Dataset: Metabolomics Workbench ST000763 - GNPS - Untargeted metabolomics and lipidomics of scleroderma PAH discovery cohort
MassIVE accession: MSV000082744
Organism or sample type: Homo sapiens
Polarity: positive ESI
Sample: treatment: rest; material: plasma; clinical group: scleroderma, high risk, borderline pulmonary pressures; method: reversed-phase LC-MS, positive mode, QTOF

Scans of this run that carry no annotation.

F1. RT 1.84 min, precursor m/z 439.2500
{(319.1947, 100); (379.2146, 20); (439.2470, 17)}

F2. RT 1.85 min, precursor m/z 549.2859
{(59.0630, 14); (119.0859, 3); (120.0886, 1); (133.0640, 1); (184.0736, 2); (185.0744, 1); (229.0009, 1); (264.1312, 1); (435.1773, 2); (437.1878, 2); (490.2415, 1); (532.2805, 11); (547.5262, 1); (549.2874, 100)}

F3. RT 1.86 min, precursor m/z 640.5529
{(83.0882, 1); (100.1134, 19); (281.2508, 2); (317.2702, 1); (355.2159, 1); (523.4259, 1); (559.4721, 1); (577.4816, 3); (580.3973, 5); (640.5503, 100)}

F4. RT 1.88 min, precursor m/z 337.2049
{(89.0606, 9); (100.1133, 9); (151.0959, 24); (152.0999, 15); (170.1611, 7); (170.9986, 6); (225.0454, 7); (236.1420, 8); (238.1561, 18); (254.1557, 12); (279.0898, 7); (295.1432, 5); (319.1965, 100); (320.2859, 19)}

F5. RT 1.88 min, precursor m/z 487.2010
{(100.1124, 2); (189.1592, 1); (190.1519, 1); (219.0540, 12); (280.9961, 1); (317.1795, 1); (319.1998, 1); (353.1277, 11); (369.2098, 1); (427.1828, 1); (428.2875, 4); (469.4178, 1); (470.3981, 4); (487.2009, 100)}

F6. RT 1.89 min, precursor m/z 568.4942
{(184.0732, 12); (492.3444, 7); (510.3560, 100)}

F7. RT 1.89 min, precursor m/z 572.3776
{(89.0606, 12); (133.0853, 21); (134.0901, 11); (135.0915, 5); (177.1111, 13); (178.1157, 7); (184.0734, 12); (329.2052, 4); (371.2278, 27); (372.2322, 61); (373.2328, 70); (531.1626, 6); (555.4343, 24); (572.3705, 100)}

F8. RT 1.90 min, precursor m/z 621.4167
{(100.1119, 2); (101.1110, 1); (184.0730, 2); (213.0522, 2); (259.0141, 4); (260.0171, 1); (465.1821, 7); (466.1854, 16); (504.3470, 1); (521.2452, 1); (522.2499, 5); (522.3556, 14); (561.3745, 1); (621.4186, 100)}

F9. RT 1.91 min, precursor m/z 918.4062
{(510.3562, 52); (532.3376, 14); (594.1638, 5); (638.1642, 74); (656.1837, 4); (753.4431, 5); (918.3968, 100)}

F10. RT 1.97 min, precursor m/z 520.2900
{(184.0735, 5); (313.1182, 22); (369.1836, 4); (447.1930, 39); (503.2554, 100)}

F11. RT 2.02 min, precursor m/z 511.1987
{(104.1082, 22); (105.1110, 6); (125.0001, 6); (184.0736, 100); (185.0765, 28); (328.2937, 6); (455.1359, 11); (493.3480, 55); (511.1981, 22)}

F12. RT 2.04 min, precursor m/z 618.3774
{(88.0770, 23); (88.1137, 89); (119.0860, 28); (133.0651, 7); (263.1280, 12); (307.1185, 5); (397.2010, 16); (411.1800, 8); (531.2734, 100); (616.3939, 4)}

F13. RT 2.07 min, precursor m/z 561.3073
{(59.0636, 12); (97.0907, 2); (199.0345, 2); (243.0207, 2); (244.9950, 2); (303.2214, 1); (417.1522, 2); (417.1707, 3); (449.1801, 2); (451.1648, 2); (501.0861, 1); (517.1907, 1); (544.4671, 2); (561.3101, 100)}

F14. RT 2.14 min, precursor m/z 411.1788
{(133.0646, 23); (306.1347, 4); (308.1545, 8); (310.1698, 100); (351.2001, 12); (351.2273, 10); (411.1799, 42)}

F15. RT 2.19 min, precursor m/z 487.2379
{(146.9818, 1); (149.0312, 1); (151.0510, 4); (197.0190, 1); (217.0983, 10); (235.1087, 23); (281.0683, 19); (307.1945, 2); (427.3130, 1); (431.1652, 2); (443.3227, 1); (444.2587, 2); (469.2163, 1); (487.2353, 100)}

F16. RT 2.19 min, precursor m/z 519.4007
{(146.9820, 1); (239.1637, 5); (303.2319, 2); (314.2802, 2); (377.2706, 2); (416.2246, 1); (459.2073, 5); (459.2569, 4); (460.2543, 15); (465.3682, 1); (483.3734, 3); (501.3963, 5); (502.3965, 1); (519.4020, 100)}

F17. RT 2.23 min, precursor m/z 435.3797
{(59.0624, 68); (84.0834, 15); (102.1384, 16); (165.0281, 20); (183.0429, 31); (229.0020, 100); (352.1961, 65); (352.2137, 19); (377.1909, 64); (379.1102, 20); (399.3268, 20); (417.3285, 16); (417.3508, 25); (418.3057, 16)}

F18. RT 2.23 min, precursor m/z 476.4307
{(100.1132, 13); (295.1953, 46); (296.1982, 100); (355.2177, 12); (356.2183, 33); (356.2513, 9); (416.2395, 5); (416.2730, 7); (476.4306, 62)}

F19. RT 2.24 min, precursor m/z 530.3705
{(119.0858, 3); (133.0641, 2); (201.0883, 3); (227.1073, 3); (274.2729, 6); (319.1710, 3); (341.3052, 8); (379.1852, 10); (429.1536, 3); (470.3228, 2); (471.3011, 28); (485.2167, 7); (513.4291, 2); (530.3727, 100)}

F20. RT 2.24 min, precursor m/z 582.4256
{(184.0728, 27); (483.3953, 4); (522.3885, 7); (524.3719, 100); (565.4406, 6); (582.4190, 12)}

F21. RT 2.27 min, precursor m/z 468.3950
{(100.1129, 12); (119.0881, 4); (133.0874, 6); (283.1728, 22); (369.2458, 4); (391.3574, 14); (397.3475, 14); (405.3666, 11); (415.3556, 72); (433.3672, 63); (451.3734, 41); (468.3929, 100)}

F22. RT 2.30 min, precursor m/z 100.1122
{(53.0426, 4); (55.0581, 100); (83.0877, 68); (100.1141, 54)}

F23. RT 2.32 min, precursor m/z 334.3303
{(71.0830, 3); (84.0793, 7); (100.1092, 9); (129.0890, 3); (133.0583, 2); (133.0685, 6); (251.0928, 5); (251.1482, 6); (251.1845, 5); (281.2645, 5); (292.1136, 5); (292.1425, 5); (317.2671, 15); (334.3334, 100)}

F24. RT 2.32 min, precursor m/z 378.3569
{(100.1101, 18); (201.0498, 5); (256.9653, 13); (257.9656, 7); (279.0935, 100); (295.1656, 4); (337.1924, 31); (378.3608, 16)}

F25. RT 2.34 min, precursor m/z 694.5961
{(83.0868, 1); (100.1125, 13); (184.0711, 1); (279.2294, 2); (297.2533, 1); (407.2566, 1); (577.4872, 2); (579.5336, 14); (595.4968, 1); (633.4443, 1); (634.4301, 2); (634.4541, 2); (694.5981, 100)}

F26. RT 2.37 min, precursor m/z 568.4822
{(100.1117, 6); (184.0735, 11); (327.1970, 6); (465.2372, 17); (492.3349, 7); (508.2051, 15); (508.3216, 8); (510.3535, 84); (515.4503, 6); (523.4325, 9); (524.3757, 25); (533.4591, 21); (551.4661, 9); (568.4750, 100)}

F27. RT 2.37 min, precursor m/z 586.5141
{(133.0851, 30); (220.1753, 23); (279.2333, 24); (281.2443, 45); (289.2340, 20); (317.2728, 20); (371.2259, 39); (372.2317, 83); (373.2337, 100); (528.3771, 45); (533.4531, 32); (546.3553, 30); (551.4663, 42); (569.4746, 51)}

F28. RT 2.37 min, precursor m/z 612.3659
{(279.2315, 20); (297.2431, 7); (315.2518, 9); (391.3562, 13); (405.3741, 12); (435.3472, 17); (449.2632, 5); (524.3677, 6); (525.3728, 18); (541.4567, 5); (559.4698, 47); (577.4811, 100); (595.4903, 67); (612.3694, 28)}

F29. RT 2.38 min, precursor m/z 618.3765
{(88.1143, 37); (119.0850, 15); (336.1865, 100); (337.2367, 18); (338.2398, 41); (339.2496, 23); (339.2640, 15); (531.2781, 56); (559.1506, 17); (559.1828, 16)}

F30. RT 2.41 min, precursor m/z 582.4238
{(184.0733, 12); (506.3611, 9); (524.3712, 100); (582.4257, 13)}

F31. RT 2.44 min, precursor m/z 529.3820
{(104.1084, 2); (160.0140, 2); (341.3108, 3); (426.2793, 3); (470.3018, 33); (529.3800, 100)}

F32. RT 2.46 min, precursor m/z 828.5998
{(487.2819, 6); (546.3523, 100); (828.5922, 87)}

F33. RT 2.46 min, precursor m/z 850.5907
{(214.1529, 2); (465.2378, 10); (487.2828, 9); (546.3529, 45); (568.3227, 3); (568.3362, 3); (659.3002, 2); (730.3976, 3); (850.5854, 100)}

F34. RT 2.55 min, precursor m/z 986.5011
{(581.2434, 13); (637.3030, 100); (654.3326, 22); (682.3617, 93); (986.4958, 36)}

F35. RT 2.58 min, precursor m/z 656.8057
{(525.1811, 7); (526.1809, 4); (527.1886, 9); (581.2425, 27); (582.2484, 8); (583.2480, 37); (637.3058, 82); (638.3120, 5); (639.3112, 100); (640.3185, 9); (654.3317, 14); (656.8105, 28)}

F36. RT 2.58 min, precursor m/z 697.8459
{(100.1131, 6); (525.1767, 8); (581.2455, 37); (582.2485, 10); (637.3054, 99); (638.3083, 33); (659.2850, 100); (697.8501, 18)}

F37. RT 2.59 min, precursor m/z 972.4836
{(581.2435, 13); (637.3055, 100); (654.3338, 31); (972.4823, 29)}

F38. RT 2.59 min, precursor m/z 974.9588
{(581.2441, 13); (637.3056, 100); (638.3113, 11); (639.3158, 8); (654.3331, 18); (659.2887, 69); (966.4492, 5); (974.9592, 81)}

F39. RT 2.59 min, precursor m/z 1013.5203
{(581.2450, 10); (637.3064, 100); (654.3303, 25); (736.4114, 100); (974.9229, 6); (1013.5226, 42)}

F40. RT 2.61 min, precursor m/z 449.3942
{(59.0637, 24); (348.2337, 19); (350.1735, 23); (366.2099, 15); (389.2397, 89); (389.3264, 16); (391.2085, 16); (403.3557, 34); (413.3276, 12); (413.3477, 12); (414.2938, 16); (431.3301, 21); (431.3542, 10); (449.3989, 100)}

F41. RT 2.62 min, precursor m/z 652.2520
{(184.0715, 7); (579.2373, 8); (633.2539, 4); (635.2868, 100); (643.3036, 5)}

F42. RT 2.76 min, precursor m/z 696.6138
{(59.0637, 1); (83.0866, 1); (100.1129, 14); (281.2481, 2); (299.2579, 1); (309.2778, 2); (317.2700, 2); (579.4902, 1); (581.5428, 2); (636.4586, 5); (696.6130, 100)}

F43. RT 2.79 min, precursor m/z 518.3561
{(83.0898, 1); (100.1121, 31); (251.0455, 2); (313.2725, 2); (381.3055, 2); (419.3202, 2); (459.2433, 8); (483.3901, 3); (501.3934, 5); (518.3587, 100)}

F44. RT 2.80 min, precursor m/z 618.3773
{(88.0771, 24); (88.1136, 53); (119.0859, 18); (133.0647, 5); (263.1272, 8); (397.2009, 13); (411.1790, 5); (531.2743, 100)}

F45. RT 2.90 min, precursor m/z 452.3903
{(89.0599, 24); (100.1134, 33); (133.0860, 35); (177.1130, 27); (213.1006, 11); (239.1454, 100); (264.1225, 6); (353.3110, 26); (392.3575, 7); (416.3598, 8); (417.3482, 19); (417.3719, 15); (435.2890, 6); (435.3701, 97)}

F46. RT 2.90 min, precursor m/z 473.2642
{(59.0615, 12); (88.0785, 8); (88.1134, 3); (308.9489, 7); (413.0028, 10); (432.2064, 8); (473.2639, 100)}

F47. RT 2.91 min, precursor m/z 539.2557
{(107.0510, 5); (131.0838, 5); (144.0567, 3); (159.0794, 28); (175.0133, 10); (184.0745, 5); (185.0769, 3); (231.0746, 6); (479.2019, 7); (483.1858, 8); (483.2088, 6); (521.3819, 5); (522.4211, 5); (539.2566, 100)}

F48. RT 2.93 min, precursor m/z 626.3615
{(88.0765, 2); (88.1134, 11); (100.1100, 2); (159.0845, 1); (167.0697, 2); (433.3722, 9); (539.2253, 1); (539.2570, 7); (566.3632, 1); (591.5059, 1); (609.2803, 2); (609.4017, 11); (609.4821, 1); (626.3586, 100)}

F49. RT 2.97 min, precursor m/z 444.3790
{(59.0632, 33); (100.1131, 5); (299.1661, 3); (311.3029, 3); (315.1804, 5); (324.2277, 3); (381.3713, 8); (399.2510, 8); (408.3855, 3); (409.3676, 4); (427.2389, 4); (427.3107, 8); (427.3727, 5); (444.3790, 100)}

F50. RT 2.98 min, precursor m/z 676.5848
{(100.1136, 15); (132.1392, 2); (184.0741, 2); (557.1647, 4); (577.4862, 2); (616.1766, 39); (616.4364, 4); (676.5872, 100)}

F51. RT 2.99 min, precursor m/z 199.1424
{(54.9875, 15); (72.0505, 7); (98.9744, 53); (113.9864, 6); (115.0491, 9); (116.9484, 5); (116.9675, 6); (138.9658, 9); (140.0008, 14); (157.0995, 34); (157.9737, 41); (158.0111, 22); (180.9715, 8); (199.1447, 100)}

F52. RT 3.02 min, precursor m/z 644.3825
{(100.1137, 3); (183.0419, 4); (229.0056, 9); (379.1053, 7); (435.1711, 66); (459.2996, 3); (545.2812, 43); (584.3810, 3); (644.3859, 100)}

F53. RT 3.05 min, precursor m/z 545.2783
{(119.0866, 7); (165.0300, 5); (183.0406, 10); (229.0033, 27); (295.2176, 7); (321.2419, 7); (379.1091, 11); (397.1940, 12); (435.1688, 100); (439.2520, 7); (485.2092, 9); (527.4252, 5); (545.2846, 78)}

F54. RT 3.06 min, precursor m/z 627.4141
{(59.0654, 8); (100.1172, 5); (219.1749, 100); (433.3702, 7); (434.3750, 18); (434.4113, 5); (567.1996, 8); (567.2195, 4); (567.2830, 5); (567.3218, 5); (567.3577, 4); (610.3997, 37); (610.4201, 9)}

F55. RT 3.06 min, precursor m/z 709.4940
{(100.1133, 6); (323.2248, 8); (324.2298, 8); (589.3488, 2); (607.4911, 4); (608.4979, 24); (610.3950, 2); (649.4624, 10); (649.5700, 2); (651.4085, 2); (668.5151, 4); (668.5440, 3); (673.5247, 3); (709.4858, 100)}

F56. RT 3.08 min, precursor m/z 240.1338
{(84.0785, 3); (85.0397, 21); (127.0855, 46); (139.1254, 2); (149.0222, 7); (155.1198, 2); (157.0887, 3); (195.1195, 3); (198.0854, 15); (198.1257, 6); (198.1633, 2); (223.1146, 3); (223.1503, 2); (240.1364, 100)}

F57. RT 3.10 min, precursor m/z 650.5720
{(100.1139, 25); (184.0754, 36); (323.2410, 10); (324.2246, 34); (325.2220, 8); (367.2831, 19); (370.2050, 10); (587.4830, 14); (589.4003, 7); (590.3972, 11); (590.4366, 39); (609.5067, 34); (633.4897, 18); (650.5766, 100)}

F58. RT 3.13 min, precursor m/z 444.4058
{(83.0876, 4); (100.1133, 71); (309.2097, 10); (310.2147, 22); (323.2271, 31); (324.2286, 100); (384.2519, 19); (384.2871, 7); (444.4069, 40)}

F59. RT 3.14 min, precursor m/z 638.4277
{(59.0632, 16); (100.1110, 1); (394.0840, 1); (419.2361, 1); (475.2788, 1); (475.3009, 1); (526.1926, 1); (582.2419, 3); (593.3639, 6); (594.3616, 1); (603.1787, 2); (621.3011, 5); (621.3494, 2); (638.4254, 100)}

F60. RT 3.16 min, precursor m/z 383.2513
{(323.2266, 100); (383.2513, 34)}
